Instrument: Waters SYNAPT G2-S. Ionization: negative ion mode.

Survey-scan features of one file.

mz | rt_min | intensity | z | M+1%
137.024 | 3.07 | 6.8e2 | - | -
849.284 | 3.07 | 6.8e2 | - | -
157.013 | 3.07 | 4.7e2 | - | -
461.109 | 3.07 | 3.6e2 | - | -
263.005 | 3.07 | 2.8e2 | - | -
809.252 | 3.08 | 3.7e3 | - | -
199.097 | 3.08 | 3.3e3 | - | -
923.190 | 3.08 | 1.9e3 | - | -
831.251 | 3.08 | 1.4e3 | - | -
253.035 | 3.08 | 1.4e3 | - | -
658.152 | 3.08 | 1.3e3 | - | -
365.183 | 3.08 | 1.2e3 | - | -
103.003 | 3.08 | 1.1e3 | - | -
258.135 | 3.08 | 1.0e3 | - | -
362.155 | 3.08 | 8.3e2 | - | -
272.023 | 3.08 | 8.2e2 | - | -
130.998 | 3.08 | 5.0e2 | - | -
428.044 | 3.08 | 4.4e2 | - | -
254.980 | 3.08 | 2.7e2 | - | -
401.146 | 3.08 | 2.5e2 | - | -
145.014 | 3.08 | 2.2e2 | - | -
433.114 | 3.10 | 2.8e3 | 1 | 21
407.090 | 3.10 | 7.7e2 | - | -
485.048 | 3.10 | 7.1e2 | - | -
503.159 | 3.10 | 6.2e2 | - | -
518.168 | 3.10 | 6.0e2 | - | -
664.165 | 3.10 | 4.8e2 | - | -
536.130 | 3.10 | 4.1e2 | - | -
397.115 | 3.10 | 2.8e2 | - | -
213.074 | 3.10 | 2.8e2 | - | -
289.165 | 3.12 | 2.4e3 | 1 | 14
223.061 | 3.12 | 1.0e3 | - | -
283.155 | 3.12 | 9.2e2 | - | -
373.150 | 3.12 | 9.0e2 | - | -
302.056 | 3.12 | 5.9e2 | - | -
400.169 | 3.12 | 4.4e2 | - | -
358.128 | 3.12 | 4.3e2 | - | -
260.151 | 3.12 | 3.0e2 | - | -
318.102 | 3.12 | 2.3e2 | - | -
211.060 | 3.15 | 1.3e3 | - | -
287.149 | 3.15 | 1.0e3 | - | -
269.101 | 3.15 | 6.1e2 | - | -
411.129 | 3.15 | 5.0e2 | - | -
220.992 | 3.15 | 2.6e2 | - | -
257.139 | 3.15 | 2.2e2 | - | -
431.192 | 3.16 | 3.2e3 | - | -
307.139 | 3.16 | 1.7e3 | - | -
262.112 | 3.16 | 1.7e3 | - | -
489.139 | 3.16 | 7.8e2 | - | -
361.129 | 3.16 | 7.5e2 | - | -
547.146 | 3.16 | 6.6e2 | - | -
133.068 | 3.16 | 6.5e2 | - | -
405.178 | 3.16 | 5.9e2 | - | -
319.212 | 3.16 | 4.1e2 | - | -
362.164 | 3.16 | 2.6e2 | - | -
209.081 | 3.16 | 2.5e2 | - | -
343.916 | 3.16 | 2.5e2 | - | -
278.106 | 3.18 | 4.1e3 | - | -
248.092 | 3.18 | 2.6e3 | - | -
358.150 | 3.18 | 1.7e3 | - | -
243.123 | 3.18 | 1.1e3 | - | -
429.177 | 3.18 | 8.6e2 | - | -
199.134 | 3.18 | 3.5e2 | - | -
401.181 | 3.20 | 4.2e3 | - | -
439.161 | 3.20 | 2.8e3 | - | -
403.196 | 3.20 | 2.5e3 | 1 | 25
273.170 | 3.20 | 2.1e3 | - | -
171.102 | 3.20 | 1.5e3 | - | -
365.182 | 3.20 | 1.2e3 | - | -
418.209 | 3.20 | 1.2e3 | - | -
128.035 | 3.20 | 1.1e3 | - | -
256.119 | 3.20 | 1.0e3 | - | -
226.108 | 3.20 | 9.9e2 | - | -
236.092 | 3.20 | 9.8e2 | - | -
389.144 | 3.20 | 6.4e2 | - | -
371.081 | 3.20 | 3.5e2 | - | -
167.070 | 3.20 | 2.8e2 | - | -
411.165 | 3.20 | 2.7e2 | - | -
415.194 | 3.20 | 2.2e2 | - | -
217.143 | 3.22 | 3.7e3 | - | -
403.160 | 3.22 | 2.2e3 | - | -
585.220 | 3.22 | 1.1e3 | - | -
417.212 | 3.22 | 1.0e3 | - | -
130.066 | 3.22 | 7.1e2 | - | -
375.167 | 3.22 | 5.4e2 | - | -
333.192 | 3.22 | 5.3e2 | - | -
493.132 | 3.22 | 5.2e2 | - | -
453.177 | 3.22 | 3.2e2 | - | -
301.038 | 3.22 | 2.9e2 | - | -
320.117 | 3.23 | 4.2e3 | 1 | 17
240.123 | 3.23 | 2.4e3 | - | -
359.170 | 3.23 | 1.9e3 | - | -
461.072 | 3.23 | 1.5e3 | - | -
375.129 | 3.23 | 1.1e3 | - | -
285.133 | 3.23 | 6.9e2 | - | -
310.127 | 3.23 | 4.5e2 | - | -
595.130 | 3.23 | 3.6e2 | - | -
185.118 | 3.23 | 3.1e2 | - | -
329.122 | 3.23 | 3.1e2 | - | -
427.162 | 3.23 | 2.6e2 | - | -
